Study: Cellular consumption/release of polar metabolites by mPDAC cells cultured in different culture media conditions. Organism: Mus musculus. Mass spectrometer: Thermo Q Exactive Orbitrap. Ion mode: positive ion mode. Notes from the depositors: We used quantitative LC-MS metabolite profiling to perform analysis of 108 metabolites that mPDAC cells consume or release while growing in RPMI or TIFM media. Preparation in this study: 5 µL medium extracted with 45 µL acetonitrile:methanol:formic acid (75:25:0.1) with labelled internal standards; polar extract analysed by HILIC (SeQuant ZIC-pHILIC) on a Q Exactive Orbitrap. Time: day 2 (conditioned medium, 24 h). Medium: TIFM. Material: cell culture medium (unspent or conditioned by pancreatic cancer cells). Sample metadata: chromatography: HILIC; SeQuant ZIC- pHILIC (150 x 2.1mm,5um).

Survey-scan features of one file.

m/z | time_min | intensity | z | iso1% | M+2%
163.076 | 0.10 | 4.4e4 | - | - | -
161.097 | 0.55 | 7.9e4 | - | - | -
133.064 | 0.57 | 4.2e4 | - | - | -
185.202 | 0.59 | 4.6e4 | - | - | -
424.007 | 0.85 | 4.6e4 | - | - | -
133.064 | 1.10 | 4.5e4 | - | - | -
239.150 | 1.26 | 5.5e4 | - | - | -
146.981 | 1.28 | 2.4e5 | - | - | -
171.186 | 1.40 | 7.0e4 | - | - | -
144.983 | 1.60 | 6.4e5 | - | - | -
740.370 | 1.74 | 1.5e5 | - | - | -
591.498 | 1.76 | 3.6e5 | - | - | -
124.087 | 1.78 | 7.3e5 | - | - | -
792.628 | 1.78 | 7.2e5 | - | - | -
668.638 | 1.78 | 5.4e5 | - | - | -
804.679 | 1.78 | 4.5e5 | - | - | -
481.321 | 1.78 | 3.6e5 | - | - | -
659.289 | 1.78 | 3.1e5 | - | - | -
950.635 | 1.80 | 9.2e5 | 1 | 74 | -
647.460 | 1.80 | 8.7e5 | - | - | -
479.321 | 1.80 | 4.9e5 | - | - | -
921.714 | 1.80 | 3.2e5 | - | - | -
75.719 | 1.80 | 3.0e5 | - | - | -
86.625 | 1.80 | 2.6e5 | - | - | -
848.698 | 1.80 | 2.1e5 | - | - | -
621.311 | 1.82 | 9.9e5 | - | - | -
670.654 | 1.82 | 8.7e5 | - | - | -
159.507 | 1.82 | 8.6e5 | - | - | -
832.764 | 1.82 | 6.3e5 | - | - | -
70.925 | 1.82 | 5.3e5 | - | - | -
670.311 | 1.82 | 4.3e5 | - | - | -
674.463 | 1.82 | 4.3e5 | - | - | -
617.627 | 1.82 | 4.0e5 | - | - | -
216.327 | 1.82 | 3.4e5 | - | - | -
531.276 | 1.82 | 3.0e5 | - | - | -
542.208 | 1.82 | 2.8e5 | - | - | -
75.608 | 1.84 | 7.6e5 | - | - | -
760.647 | 1.84 | 7.6e5 | 1 | 71 | -
430.390 | 1.84 | 7.5e5 | - | - | -
688.609 | 1.84 | 6.8e5 | - | - | -
